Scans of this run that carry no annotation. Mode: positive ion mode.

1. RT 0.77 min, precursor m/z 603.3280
30-100% | 243.171 327.158 345.239 346.241 349.138
5-30% | 125.056 229.053 229.084 244.183 259.100 271.096 281.077 286.093 289.092 328.163 344.105 347.243 352.073

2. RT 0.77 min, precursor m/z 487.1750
30-100% | 259.097
5-30% | 205.049 227.072 229.049 229.087 260.099
0-5% | 166.086 177.056 189.054 217.050 230.053 230.091 231.062 243.104

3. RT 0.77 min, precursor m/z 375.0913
30-100% | 116.068 127.040 289.053 373.109
5-30% | 128.966 135.041 164.041 166.089 169.050 173.066 203.053 223.042 223.086 229.072 245.065 247.055 349.056 373.185

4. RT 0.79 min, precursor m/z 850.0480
30-100% | 807.995
5-30% | 209.972 216.096 245.936 253.116 259.092 332.098 348.969 360.131 441.994 473.053 520.131 538.133 576.531 580.947 675.983 809.017 850.043

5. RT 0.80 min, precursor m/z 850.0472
30-100% | 808.000 808.998
5-30% | 116.073 160.069 175.988 227.925 236.027 259.090 270.992 339.062 399.022 424.093 513.179 558.613 655.983 675.977 807.890 810.014

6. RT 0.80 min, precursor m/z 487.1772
30-100% | 259.097
5-30% | 229.052 229.086 260.100
0-5% | 205.049 217.050 227.072 261.099

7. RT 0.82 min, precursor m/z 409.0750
30-100% | 105.034 177.056 233.034 278.993 407.152 409.078
5-30% | 156.143 185.040 195.112 256.966 259.102 272.086 278.136 287.941 290.974 339.225 368.993 394.952

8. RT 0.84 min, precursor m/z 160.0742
30-100% | 160.075
5-30% | 86.098 97.100 97.969 103.059 114.061 116.075 117.065 128.952 129.953 131.047 131.070 132.082 132.949 133.090 141.958
0-5% | 114.956 141.057

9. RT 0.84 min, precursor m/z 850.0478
30-100% | 808.003
5-30% | 227.930 228.912 229.087 256.964 257.955 367.987 391.752 407.152 467.184 471.970 521.034 523.957 537.121 601.092 675.972 676.075 809.020

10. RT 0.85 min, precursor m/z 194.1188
30-100% | 194.117
5-30% | 98.959 107.048 114.974 123.121 126.010 135.042 146.940 148.036 152.038 161.048 161.077 166.085 169.954 173.014 177.086 180.096 182.055

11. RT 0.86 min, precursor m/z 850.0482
30-100% | 807.999
5-30% | 175.988 176.150 187.041 246.921 431.942 444.081 675.989 808.993 850.051
0-5% | 160.050 219.984 225.043 239.046 260.104 261.039 327.978 515.152

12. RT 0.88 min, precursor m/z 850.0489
30-100% | 807.999 809.006
5-30% | 105.036 132.090 150.127 177.979 201.001 215.040 228.909 245.937 249.899 334.083 375.003 442.137 465.019 472.965 543.091 850.042

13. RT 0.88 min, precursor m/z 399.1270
30-100% | 177.054 399.128
5-30% | 85.020 116.068 160.989 163.063 179.004 189.005 196.058 199.065 221.016 229.089 297.033 371.021 386.110 397.069 397.156 397.208

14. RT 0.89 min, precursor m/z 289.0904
30-100% | 229.086 251.069 259.098 289.090
5-30% | 175.038 197.034 229.048 230.085 231.066 240.024 244.043 257.062 267.005 269.079 270.121 272.133 275.075 287.175

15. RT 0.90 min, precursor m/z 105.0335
30-100% | 105.035
5-30% | 77.038 79.061 86.099

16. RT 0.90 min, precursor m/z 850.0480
30-100% | 807.998
5-30% | 164.054 212.915 221.076 245.936 247.933 249.078 299.927 327.985 331.095 337.095 414.053 493.960 543.967 675.971 725.641 808.998 850.044

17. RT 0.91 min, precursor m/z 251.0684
30-100% | 251.069
0-5% | 86.031 105.031 123.116 136.066 151.021 167.067 182.976 186.024 212.044 221.040 221.066 223.230 229.028 231.139 232.137 233.144 245.935

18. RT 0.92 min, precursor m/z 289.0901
30-100% | 229.087 251.067 275.077 289.091
5-30% | 127.038 159.000 171.152 187.036 230.093 230.980 231.049 243.050 251.874 259.101 266.074 267.001 269.080 285.013

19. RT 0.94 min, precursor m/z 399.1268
30-100% | 177.054 399.125
5-30% | 105.035 121.066 145.031 151.042 152.105 177.011 221.016 239.021 257.057 266.990 349.059 361.172 377.032 386.117 387.117 397.076

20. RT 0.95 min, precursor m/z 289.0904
30-100% | 229.086 251.069 289.091
5-30% | 105.022 127.038 176.045 187.038 213.053 214.067 230.081 243.055 248.043 257.058 259.088 267.062 275.078 285.024 287.107

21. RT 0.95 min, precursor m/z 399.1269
30-100% | 397.079 399.127
5-30% | 105.031 115.037 177.055 179.002 197.011 215.019 229.087 239.025 247.008 253.041 263.068 371.030 377.114 378.107 395.110 397.120

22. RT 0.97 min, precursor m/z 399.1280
30-100% | 399.124
5-30% | 105.034 123.045 145.033 163.057 177.056 178.061 189.008 197.015 216.965 229.085 349.049 359.020 377.027 386.099 391.051 397.070 397.112

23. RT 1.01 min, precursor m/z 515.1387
30-100% | 259.097
5-30% | 188.071 205.096 229.051 260.102 289.090 515.136
0-5% | 118.066 132.081 151.040 205.049 217.045 227.072 229.087 243.047 243.097 305.074 513.153

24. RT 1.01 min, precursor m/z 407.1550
30-100% | 105.033 178.058 407.154
5-30% | 142.941 154.985 177.053 201.941 229.089 233.029 236.985 254.037 295.072 302.039 305.120 306.998 333.076 387.009 405.179

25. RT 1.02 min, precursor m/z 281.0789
30-100% | 281.079
0-5% | 101.056 105.033 135.123 145.051 152.041 163.061 164.147 182.082 203.056 212.022 220.107 221.196 225.010 263.002 268.065 270.071 279.180

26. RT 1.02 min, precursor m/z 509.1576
30-100% | 251.069 281.079
5-30% | 252.071 269.080 282.084 299.088
0-5% | 167.072 177.055 259.090 300.087 301.092

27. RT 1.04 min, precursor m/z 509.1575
30-100% | 251.068 281.081
5-30% | 252.073 282.083 299.091
0-5% | 229.091 269.077 300.094

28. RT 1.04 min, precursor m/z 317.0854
30-100% | 105.034
5-30% | 106.036 123.043 259.098 297.063 317.086
0-5% | 77.037 101.026 129.019 147.028 155.034 195.066 251.053 269.139 273.095 281.081

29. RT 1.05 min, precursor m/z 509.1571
30-100% | 251.069 281.079
5-30% | 252.071 269.080 282.082 299.091
0-5% | 227.096 283.086

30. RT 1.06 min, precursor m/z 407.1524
30-100% | 407.154
5-30% | 98.973 105.032 110.073 118.054 135.120 151.044 177.056 229.085 233.026 243.069 278.989 310.067 321.028 329.011 343.090 346.253 405.170

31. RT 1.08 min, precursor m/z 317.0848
30-100% | 105.033 317.085
5-30% | 106.037 123.043
0-5% | 101.023 119.034 121.065 122.028 129.020 137.023 147.030 155.033 175.043 251.062 259.093 297.062

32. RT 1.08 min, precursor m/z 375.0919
30-100% | 127.039
5-30% | 105.034 116.071 151.039 289.057 373.180 375.090
0-5% | 83.045 127.003 127.129 128.043 159.026 169.048 213.053 249.067 338.899 356.194 373.114

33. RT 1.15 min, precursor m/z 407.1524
30-100% | 407.153
5-30% | 105.031 177.050 233.027
0-5% | 127.038 145.030 145.053 160.078 178.054 199.036 205.096 211.098 229.087 234.986 245.101 255.001 405.091 405.170

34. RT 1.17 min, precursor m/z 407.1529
30-100% | 407.153
5-30% | 105.034 177.053 204.065 229.086 233.033
0-5% | 138.060 145.050 149.059 160.992 188.071 199.033 225.076 232.848 237.000 276.107 405.136 405.180

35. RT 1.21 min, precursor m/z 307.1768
30-100% | 177.055 307.180
5-30% | 115.089 117.034 145.030 146.033 149.062 247.145 248.131 266.071
0-5% | 98.058 127.041 131.087 131.129 178.059 184.101 203.190 243.173

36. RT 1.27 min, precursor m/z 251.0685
30-100% | 251.068
5-30% | 87.008 98.975 99.047 129.991 135.042 145.030 145.052 150.022 157.053 163.040 181.055 232.056 234.112
0-5% | 186.086 206.078 215.133 226.071

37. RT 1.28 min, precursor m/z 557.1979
30-100% | 188.071 205.097
5-30% | 118.066 144.081 146.060 189.074 206.102
0-5% | 147.065 159.093 170.060 177.057 327.165 331.100 555.134

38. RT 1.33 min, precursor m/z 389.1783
30-100% | 177.055 389.179
5-30% | 145.029 149.060 178.058 387.090 387.162
0-5% | 117.033 144.052

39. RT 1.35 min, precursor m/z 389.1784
30-100% | 145.029 177.055 389.180
5-30% | 149.060 178.059 207.067 387.161
0-5% | 85.029 117.033 127.040 146.031 203.068 207.140 227.096 387.093

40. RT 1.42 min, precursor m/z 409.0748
30-100% | 177.055 199.038 233.027 409.077
5-30% | 127.039 136.060 145.029 145.049 149.058 162.055 178.060 215.017
0-5% | 85.027 156.045 200.041 247.071 265.156 367.102

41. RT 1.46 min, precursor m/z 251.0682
30-100% | 251.069
5-30% | 86.098 97.029 100.950 105.037 129.017 145.063 146.031 151.043 160.074 177.052 178.058 179.059 191.060 221.064 227.056 232.100 233.104

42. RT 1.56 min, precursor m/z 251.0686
30-100% | 251.068
5-30% | 86.098 89.011 97.028 98.973 100.048 105.020 105.034 106.030 110.033 113.056 151.043 152.068 173.090 177.054 197.134 213.099 229.099

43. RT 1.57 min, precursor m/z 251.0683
30-100% | 105.033 177.055 251.066
5-30% | 81.034 123.044 132.097 133.064 136.078 144.982 145.027 148.076 148.991 156.046 158.997 160.024 194.057 206.041 232.097

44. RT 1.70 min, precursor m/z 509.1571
30-100% | 251.068 281.080
5-30% | 127.041 145.029 150.091 151.040 167.073 177.054 207.067 252.072 261.104 269.076 282.081 299.089 326.143 488.202 506.236 507.242

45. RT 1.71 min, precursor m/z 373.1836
30-100% | 373.184
5-30% | 145.029 177.054 248.128 371.168
0-5% | 86.095 107.051 137.058 147.072 149.097 167.070 191.069 196.086 211.079 281.050 325.114 327.154 337.103

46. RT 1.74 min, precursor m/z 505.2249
30-100% | 259.097 505.226
5-30% | 145.031 175.039 177.055 207.066 229.050 229.088 260.099 281.079 326.144 488.194 503.216
0-5% | 121.065 145.065 245.186 249.063 251.066

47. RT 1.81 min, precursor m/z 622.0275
30-100% | 622.029
5-30% | 325.072 337.071 351.085 355.081 367.083 385.094 409.093 421.090 433.098 439.100 451.098 487.126 505.136 540.012 589.152 607.168 608.168

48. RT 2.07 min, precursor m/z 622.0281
30-100% | 303.050 622.028
5-30% | 175.039 177.055 207.066 313.069 314.077 325.072 343.080 367.084 381.101 397.092 409.092 427.103 445.122 463.120 540.016 607.169

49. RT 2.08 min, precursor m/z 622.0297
30-100% | 313.070 343.081 622.030
5-30% | 177.057 303.050 314.074 325.074 328.060 339.089 353.096 367.076 397.094 409.102 427.108 445.110 463.130 540.009 607.167

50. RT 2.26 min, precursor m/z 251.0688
30-100% | 251.069
5-30% | 107.085 109.030 112.024 115.056 132.035 133.102 142.999 155.072 176.037 177.056 181.048 185.100 186.987 187.096 195.100 217.059 219.024

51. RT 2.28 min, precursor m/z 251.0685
30-100% | 251.069
5-30% | 79.055 85.027 97.030 105.069 109.104 112.989 133.098 142.078 145.030 177.064 187.075 202.102 208.051 209.078 217.086 217.123 234.061

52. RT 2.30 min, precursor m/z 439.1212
30-100% | 353.085 439.122
5-30% | 354.089
0-5% | 85.028 109.027 127.039 151.038 152.068 155.140 169.100 173.152 177.057 293.066 335.078 355.090 416.098 437.163 437.214

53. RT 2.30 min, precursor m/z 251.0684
30-100% | 177.053 251.070
5-30% | 97.030 120.085 121.101 124.988 127.037 143.084 145.101 146.036 152.041 176.083 185.011 187.059 209.049 226.023 232.064 249.020

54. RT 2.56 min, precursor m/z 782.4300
30-100% | 317.067 782.433
5-30% | 127.039 177.055 207.066 219.101 302.041 318.072 623.161
0-5% | 85.028 163.062 187.063 212.138 289.093 325.106 355.122 484.223 779.262

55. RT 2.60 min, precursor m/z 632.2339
30-100% | 264.124
5-30% | 205.075 219.089 220.097 265.127 632.232
0-5% | 177.055 177.076 204.065 207.066 231.092 246.113

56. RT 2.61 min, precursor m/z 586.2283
30-100% | 175.040 207.066 218.119 380.171 586.227
5-30% | 119.050 147.044 174.091 177.056 200.108 219.119 228.100 336.143 381.175 382.177
0-5% | 208.066 260.126 327.158

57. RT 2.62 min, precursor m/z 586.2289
30-100% | 207.066 218.118 380.172 586.229
5-30% | 119.049 147.044 174.092 175.040 200.109 219.118 327.155 381.176 583.194
0-5% | 159.071 177.056 216.102 351.114 369.118

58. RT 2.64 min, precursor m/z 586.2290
30-100% | 207.066 218.118 380.171 586.229
5-30% | 147.043 174.092 175.039 177.057 200.108 208.069 219.121 381.177
0-5% | 119.049 228.105 327.157 336.142 369.118 583.209

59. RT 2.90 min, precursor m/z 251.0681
30-100% | 251.068
5-30% | 95.050 99.081 121.063 157.062 161.096 165.134 174.097 177.054 187.110 205.120 206.085 210.058 215.126 217.074 217.160 229.046 233.145

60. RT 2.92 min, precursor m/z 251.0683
30-100% | 251.068
5-30% | 79.049 98.976 119.049 123.081 129.062 133.099 135.116 143.090 148.099 167.110 195.031 195.064 218.078 220.092 231.053 232.130
0-5% | 87.047

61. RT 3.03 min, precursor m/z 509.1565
30-100% | 165.092 251.069 281.079 494.178
5-30% | 121.064 127.039 173.072 177.054 191.082 207.066 245.082 282.082 299.088 307.128 350.136 415.157 451.172 495.183

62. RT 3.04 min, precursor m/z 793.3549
30-100% | 793.354
5-30% | 127.039 136.076 167.079 177.054 183.149 184.156 207.067 211.149 235.074 283.112 304.090 312.193 459.230 705.299 729.370 776.337 791.312

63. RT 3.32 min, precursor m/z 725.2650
30-100% | 153.055 167.069 175.040 201.055 207.066 213.056 325.109 335.091 353.103 355.117 365.103 367.121 441.159 459.168 468.130 500.155
5-30% | 293.080 530.166

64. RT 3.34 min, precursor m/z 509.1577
30-100% | 177.055 251.072 281.079
5-30% | 133.102 145.030 149.061 178.059 187.111 207.064 219.138 252.070 269.081 282.083 289.057 299.089 506.172 507.176 507.219

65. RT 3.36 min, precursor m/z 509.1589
30-100% | 177.056 251.069 281.080 348.108
5-30% | 145.029 207.067 240.066 252.070 258.115 269.080 282.082 283.092 289.051 299.092 315.073 333.094 349.113 507.224

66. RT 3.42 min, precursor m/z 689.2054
30-100% | 408.103 603.167 689.211
5-30% | 120.079 127.038 145.029 151.038 167.071 177.059 207.067 247.063 275.126 390.089 407.095 409.107 494.136 604.171 687.306

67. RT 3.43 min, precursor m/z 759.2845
30-100% | 207.065
5-30% | 133.065 147.044 161.060 167.070 175.039 177.054 191.071 193.087 208.068 219.104 369.121
0-5% | 119.049 131.050 189.091 209.081 220.106 355.125

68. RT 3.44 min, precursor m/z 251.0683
30-100% | 251.070
5-30% | 79.055 87.008 105.035 107.086 111.004 123.038 123.083 137.058 160.072 179.004 182.111 187.098 204.141 239.023 249.108
0-5% | 121.065 235.171

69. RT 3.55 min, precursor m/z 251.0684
30-100% | 251.069
5-30% | 85.028 105.034 109.031 115.054 117.068 119.082 129.016 140.033 151.114 155.069 163.124 165.130 171.023 194.100 231.048 240.075
0-5% | 211.022

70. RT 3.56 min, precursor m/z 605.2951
30-100% | 443.245
5-30% | 145.100 207.066 243.171 307.264 323.202 337.218 339.195 345.241 349.141 383.223 384.223 427.244 444.244 445.247 605.296
0-5% | 123.119 321.187

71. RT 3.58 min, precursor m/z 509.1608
30-100% | 251.069 281.079 509.163
5-30% | 145.025 147.043 167.071 177.056 178.058 252.074 269.077 273.076 282.084 299.089 337.058 372.120 408.147 423.124 507.222

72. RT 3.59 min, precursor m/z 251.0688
30-100% | 251.071
5-30% | 85.028 95.087 106.036 123.041 130.069 137.136 145.099 163.069 175.111 179.061 183.075 187.111 193.045 208.063 229.088 249.109 249.226

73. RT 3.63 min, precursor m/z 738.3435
30-100% | 165.091 736.358 738.344
5-30% | 145.030 177.056 191.107 207.065 209.074 251.070 281.079 305.083 325.107 337.107 355.117 692.336 693.349 708.366 720.349

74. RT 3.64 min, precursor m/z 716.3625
30-100% | 716.362
5-30% | 137.061 157.099 167.079 177.059 185.093 207.067 219.103 254.114 282.148 295.091 305.078 351.164 369.176 370.179 698.352 699.350 714.377

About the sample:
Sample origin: Citrus sinensis
MS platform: maXis 4G
Preparation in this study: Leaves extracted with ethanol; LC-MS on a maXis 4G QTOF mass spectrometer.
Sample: extract: ethanol; material: leaf; method: maXis 4G LC-MS
Title: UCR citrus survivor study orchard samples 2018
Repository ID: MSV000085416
